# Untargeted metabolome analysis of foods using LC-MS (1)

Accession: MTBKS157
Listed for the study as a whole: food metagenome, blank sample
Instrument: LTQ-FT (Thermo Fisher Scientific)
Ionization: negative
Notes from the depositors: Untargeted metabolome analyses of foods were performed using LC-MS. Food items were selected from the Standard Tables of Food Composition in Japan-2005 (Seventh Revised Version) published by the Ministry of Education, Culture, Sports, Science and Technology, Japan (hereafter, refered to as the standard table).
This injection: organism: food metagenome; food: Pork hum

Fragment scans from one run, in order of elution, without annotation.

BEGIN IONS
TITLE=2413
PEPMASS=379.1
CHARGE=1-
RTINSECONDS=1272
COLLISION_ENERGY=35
343.1 100
END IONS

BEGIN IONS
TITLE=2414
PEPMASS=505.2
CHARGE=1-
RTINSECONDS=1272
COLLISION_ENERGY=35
143.1 9
161.0 97
179.0 55
214.3 4
221.1 67
262.9 25
280.9 50
295.0 4
321.9 5
322.8 7
325.1 100
341.1 4
343.3 9
375.1 4
415.0 5
433.0 5
437.6 6
459.3 16
461.6 9
468.9 6
487.1 9
495.7 7
END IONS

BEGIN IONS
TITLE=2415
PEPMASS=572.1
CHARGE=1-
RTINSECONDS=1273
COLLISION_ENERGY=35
192.9 3
211.1 9
305.1 6
323.1 31
328.1 61
419.1 2
437.2 100
524.9 2
528.5 2
529.2 5
END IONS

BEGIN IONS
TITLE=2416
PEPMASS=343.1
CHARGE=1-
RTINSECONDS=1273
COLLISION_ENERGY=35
100.9 6
112.9 17
114.1 2
119.0 18
119.9 2
131.2 3
142.9 17
144.0 9
149.3 3
150.0 3
160.9 12
162.0 6
163.0 5
178.9 100
180.0 27
181.1 2
283.2 3
284.1 3
326.1 3
END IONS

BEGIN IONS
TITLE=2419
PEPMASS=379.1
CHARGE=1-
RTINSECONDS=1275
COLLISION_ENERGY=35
343.1 100
END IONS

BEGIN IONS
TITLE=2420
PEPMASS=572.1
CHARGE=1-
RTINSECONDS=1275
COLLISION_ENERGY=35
192.9 2
211.0 14
305.1 4
323.1 30
328.1 58
437.1 100
460.2 3
529.2 4
END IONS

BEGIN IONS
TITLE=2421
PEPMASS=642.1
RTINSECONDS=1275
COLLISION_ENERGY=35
272.9 15
286.9 8
304.1 18
319.1 23
322.2 56
323.1 9
337.1 63
384.1 28
385.0 12
399.1 100
417.2 25
433.2 37
501.4 9
530.2 52
531.2 74
544.1 71
545.2 24
562.2 78
563.2 15
599.2 33
624.2 87
625.3 28
END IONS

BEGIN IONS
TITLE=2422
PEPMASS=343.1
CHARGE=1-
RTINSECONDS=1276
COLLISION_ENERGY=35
100.9 7
102.0 5
113.0 18
114.1 5
118.9 13
119.9 10
130.9 3
132.1 5
133.3 2
143.0 18
144.0 5
148.8 2
160.9 27
161.9 8
163.0 6
178.9 100
180.0 49
259.0 2
283.2 2
298.0 3
300.4 2
END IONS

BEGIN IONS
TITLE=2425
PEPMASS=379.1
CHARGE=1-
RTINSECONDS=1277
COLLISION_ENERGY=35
343.2 100
END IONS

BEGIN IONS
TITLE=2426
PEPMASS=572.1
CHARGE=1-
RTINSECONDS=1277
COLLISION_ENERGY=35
193.0 4
211.1 12
305.1 7
323.1 34
328.1 55
437.1 100
460.3 3
529.1 10
END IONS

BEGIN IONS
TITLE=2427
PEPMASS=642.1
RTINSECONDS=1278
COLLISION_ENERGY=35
273.1 13
287.1 13
304.1 20
319.1 26
322.2 70
337.1 42
384.1 58
385.2 13
399.2 74
402.2 18
419.1 15
433.2 36
513.4 16
530.1 56
531.2 75
544.2 89
545.2 19
562.3 90
599.2 14
600.2 13
624.2 100
625.2 17
END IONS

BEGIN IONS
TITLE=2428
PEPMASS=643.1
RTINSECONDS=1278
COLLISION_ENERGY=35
273.1 10
305.1 24
319.1 16
322.1 23
323.2 47
337.1 34
384.0 15
385.1 46
399.1 63
417.1 18
419.2 18
433.3 24
530.2 31
531.2 100
532.2 14
544.2 16
545.2 57
562.1 16
563.3 91
599.1 17
624.2 39
625.3 57
END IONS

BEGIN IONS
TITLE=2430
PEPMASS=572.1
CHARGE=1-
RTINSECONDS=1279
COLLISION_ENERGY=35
193.1 4
211.0 10
305.0 4
323.1 26
324.1 3
328.1 56
329.1 6
437.1 100
438.1 11
529.2 6
530.3 2
END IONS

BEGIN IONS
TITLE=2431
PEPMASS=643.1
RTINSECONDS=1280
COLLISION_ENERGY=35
287.0 15
299.1 13
305.2 32
319.0 22
322.2 21
323.1 33
337.0 46
384.2 19
385.1 68
399.1 81
403.1 12
417.1 27
433.2 33
513.3 13
530.1 41
531.1 100
544.2 44
545.3 80
562.2 29
563.2 88
624.1 32
625.1 95
END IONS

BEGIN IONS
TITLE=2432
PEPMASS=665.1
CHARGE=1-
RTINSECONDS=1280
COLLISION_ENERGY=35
273.1 9
304.1 13
322.1 25
342.1 14
360.1 32
384.0 32
397.1 20
407.9 17
409.1 12
422.1 58
440.1 16
456.3 14
530.2 7
536.2 12
554.2 46
555.2 5
561.8 6
566.6 4
567.3 35
585.3 36
622.1 22
647.1 100
END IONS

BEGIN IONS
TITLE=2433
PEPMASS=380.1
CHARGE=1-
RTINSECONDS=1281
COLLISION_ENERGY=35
343.2 25
344.2 100
END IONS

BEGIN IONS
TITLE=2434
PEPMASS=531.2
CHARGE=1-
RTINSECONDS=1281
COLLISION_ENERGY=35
187.1 5
343.2 100
485.2 3
513.2 3
END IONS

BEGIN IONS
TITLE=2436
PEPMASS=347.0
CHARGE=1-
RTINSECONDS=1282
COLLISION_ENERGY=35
151.0 4
193.1 3
211.0 100
242.0 5
328.3 11
329.3 2
END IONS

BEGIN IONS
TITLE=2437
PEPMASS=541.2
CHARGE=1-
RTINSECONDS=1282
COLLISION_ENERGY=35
505.3 100
END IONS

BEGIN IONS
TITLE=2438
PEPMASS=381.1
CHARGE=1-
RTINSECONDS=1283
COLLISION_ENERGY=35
343.2 100
344.2 16
345.3 12
END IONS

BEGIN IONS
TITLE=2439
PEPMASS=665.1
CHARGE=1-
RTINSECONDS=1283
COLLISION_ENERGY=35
273.1 9
304.1 12
322.1 24
342.1 14
360.2 38
384.2 24
397.2 12
402.1 5
408.2 6
409.3 6
422.1 75
440.4 10
456.2 29
530.2 18
536.2 6
553.4 12
554.3 42
567.2 39
585.3 51
616.2 4
622.1 18
647.2 100
END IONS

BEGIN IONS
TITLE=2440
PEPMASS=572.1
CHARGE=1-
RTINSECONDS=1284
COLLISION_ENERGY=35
193.1 2
211.0 11
305.0 4
323.1 23
324.2 4
328.1 62
329.0 7
437.1 100
438.2 13
460.2 3
529.1 6
530.3 4
END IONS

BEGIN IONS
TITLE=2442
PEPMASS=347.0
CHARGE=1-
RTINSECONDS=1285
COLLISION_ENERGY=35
150.9 3
193.0 2
210.9 100
242.1 4
302.3 2
328.2 4
329.2 2
END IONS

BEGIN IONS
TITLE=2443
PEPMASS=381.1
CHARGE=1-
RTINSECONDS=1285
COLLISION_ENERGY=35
343.2 100
344.2 14
345.2 9
END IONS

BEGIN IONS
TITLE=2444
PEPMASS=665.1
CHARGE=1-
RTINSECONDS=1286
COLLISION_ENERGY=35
272.9 5
304.2 14
322.2 28
342.2 15
360.1 39
384.1 30
397.1 21
402.3 6
419.3 6
422.1 34
432.3 4
440.1 5
456.1 26
530.3 13
536.1 11
554.2 49
567.3 34
585.3 61
619.1 5
622.2 11
647.2 100
648.0 5
END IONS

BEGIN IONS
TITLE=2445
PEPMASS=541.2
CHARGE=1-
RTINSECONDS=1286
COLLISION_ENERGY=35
505.3 100
END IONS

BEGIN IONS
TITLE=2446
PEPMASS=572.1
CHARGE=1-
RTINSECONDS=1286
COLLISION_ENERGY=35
192.9 5
211.0 12
305.2 4
323.2 30
324.1 3
328.1 56
329.2 4
437.1 100
438.2 9
460.2 2
529.2 6
END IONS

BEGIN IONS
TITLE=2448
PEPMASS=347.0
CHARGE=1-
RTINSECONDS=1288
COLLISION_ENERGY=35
151.0 6
193.0 3
211.0 100
212.1 2
231.2 3
242.2 5
302.4 3
328.1 9
END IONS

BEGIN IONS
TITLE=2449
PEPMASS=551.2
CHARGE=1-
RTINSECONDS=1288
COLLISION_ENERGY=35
369.3 3
505.3 100
END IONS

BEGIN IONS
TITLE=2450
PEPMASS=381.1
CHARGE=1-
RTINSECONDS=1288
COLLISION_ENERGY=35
343.2 100
344.2 12
345.2 11
END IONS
